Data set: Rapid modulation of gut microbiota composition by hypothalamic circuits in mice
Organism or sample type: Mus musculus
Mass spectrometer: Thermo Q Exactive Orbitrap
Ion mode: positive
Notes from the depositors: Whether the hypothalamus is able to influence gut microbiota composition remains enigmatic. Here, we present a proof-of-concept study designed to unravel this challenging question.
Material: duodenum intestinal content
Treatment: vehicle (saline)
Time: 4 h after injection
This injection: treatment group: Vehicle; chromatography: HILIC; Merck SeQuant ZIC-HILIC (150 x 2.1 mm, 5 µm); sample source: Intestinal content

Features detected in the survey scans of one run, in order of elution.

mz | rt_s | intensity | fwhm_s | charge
302.063 | 747 | 5.8e4 | 26 | -
160.060 | 747 | 5.0e4 | 87 | -
138.066 | 747 | 4.2e4 | 84 | -
189.102 | 747 | 3.8e4 | 29 | -
89.107 | 747 | 3.3e4 | 45 | -
177.087 | 750 | 7.7e5 | 13 | -
276.158 | 750 | 5.1e5 | 13 | -
291.163 | 750 | 3.8e5 | 10 | -
382.245 | 750 | 2.1e5 | 13 | -
150.077 | 750 | 9.1e4 | 36 | -
205.097 | 750 | 3.9e4 | 39 | -
263.237 | 750 | 3.4e4 | 39 | -
499.266 | 753 | 7.7e4 | 13 | -
401.287 | 757 | 2.0e5 | 29 | -
89.071 | 757 | 1.2e5 | 64 | -
114.100 | 757 | 8.8e4 | 64 | -
111.063 | 757 | 3.7e4 | 26 | -
498.340 | 760 | 6.4e5 | 16 | 1
249.673 | 760 | 2.2e5 | 16 | -
147.079 | 760 | 1.4e5 | 39 | -
188.092 | 760 | 1.0e5 | 97 | -
199.181 | 760 | 4.4e4 | 81 | -
282.119 | 760 | 3.7e4 | 23 | -
172.108 | 760 | 3.6e4 | 45 | -
238.045 | 763 | 1.4e6 | 13 | -
146.092 | 763 | 8.0e5 | 16 | -
129.102 | 763 | 5.2e5 | 19 | -
264.097 | 763 | 5.0e5 | 13 | -
306.279 | 763 | 7.7e4 | 97 | -
344.228 | 763 | 6.0e4 | 90 | -
62.060 | 766 | 6.8e5 | 58 | -
113.071 | 766 | 5.7e5 | 26 | 1
114.062 | 766 | 3.2e5 | 97 | -
129.066 | 766 | 3.1e5 | 23 | -
252.144 | 766 | 1.9e5 | 26 | -
128.082 | 766 | 1.9e5 | 97 | -
248.124 | 766 | 1.5e5 | 13 | -
453.282 | 766 | 1.3e5 | 19 | -
114.033 | 766 | 1.1e5 | 45 | -
470.334 | 766 | 9.6e4 | 19 | -
